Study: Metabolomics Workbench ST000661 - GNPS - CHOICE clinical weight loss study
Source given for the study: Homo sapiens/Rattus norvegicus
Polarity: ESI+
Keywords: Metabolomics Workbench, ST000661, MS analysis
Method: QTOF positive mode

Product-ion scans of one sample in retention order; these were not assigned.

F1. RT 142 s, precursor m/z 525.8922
86.0979 = 6
104.1085 = 20
105.1116 = 6
124.9999 = 12
184.0737 = 100
185.0766 = 28
342.3101 = 5
448.2919 = 3
507.3651 = 46
523.7137 = 4

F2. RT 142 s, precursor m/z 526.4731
86.0985 = 6
104.1086 = 27
105.1115 = 11
125.0006 = 8
184.0737 = 100
185.0767 = 49
186.0779 = 35
343.3121 = 6
508.3675 = 64
524.7161 = 7

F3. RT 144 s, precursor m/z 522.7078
104.1064 = 29
124.9980 = 5
184.0747 = 100
506.3538 = 11

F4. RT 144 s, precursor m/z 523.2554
104.1072 = 4
184.0736 = 100
447.2844 = 3
506.3588 = 55

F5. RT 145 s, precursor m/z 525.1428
86.0983 = 7
104.1086 = 25
125.0000 = 10
184.0739 = 100
185.0762 = 10
258.1107 = 4
341.3062 = 6
506.3618 = 43
507.3650 = 22
522.7202 = 5

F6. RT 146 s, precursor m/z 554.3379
104.1078 = 21
104.1360 = 3
203.0098 = 6
262.0776 = 5
282.8903 = 1
321.0320 = 6
323.9681 = 1
371.1010 = 7
537.2095 = 18
554.3411 = 100

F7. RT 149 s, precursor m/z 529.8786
104.1066 = 31
470.3084 = 9
471.3065 = 75
499.2840 = 36
506.3635 = 100

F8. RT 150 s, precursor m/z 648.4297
104.1074 = 2
184.0726 = 27
349.2382 = 2
532.3080 = 2
532.3292 = 1
588.2446 = 2
588.3173 = 2
588.3322 = 1
588.3618 = 1
648.4259 = 100

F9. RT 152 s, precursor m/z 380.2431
56.0668 = 8
149.0250 = 58
150.0260 = 10
185.0287 = 7
195.0340 = 9
250.1022 = 12
256.9643 = 19
321.2073 = 100
335.1530 = 5
339.2339 = 10

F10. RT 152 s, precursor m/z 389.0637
116.9686 = 33
134.9784 = 4
152.9891 = 2
195.0357 = 100
371.0538 = 16
389.0630 = 5

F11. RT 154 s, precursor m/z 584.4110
163.1112 = 3
219.1742 = 100
220.1775 = 73
526.3707 = 2
567.3641 = 2

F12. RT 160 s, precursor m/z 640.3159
393.0861 = 2
394.0947 = 2
396.0961 = 2
471.1179 = 2
527.1860 = 8
528.1884 = 8
582.2465 = 3
583.2516 = 13
584.2512 = 41
640.3124 = 100
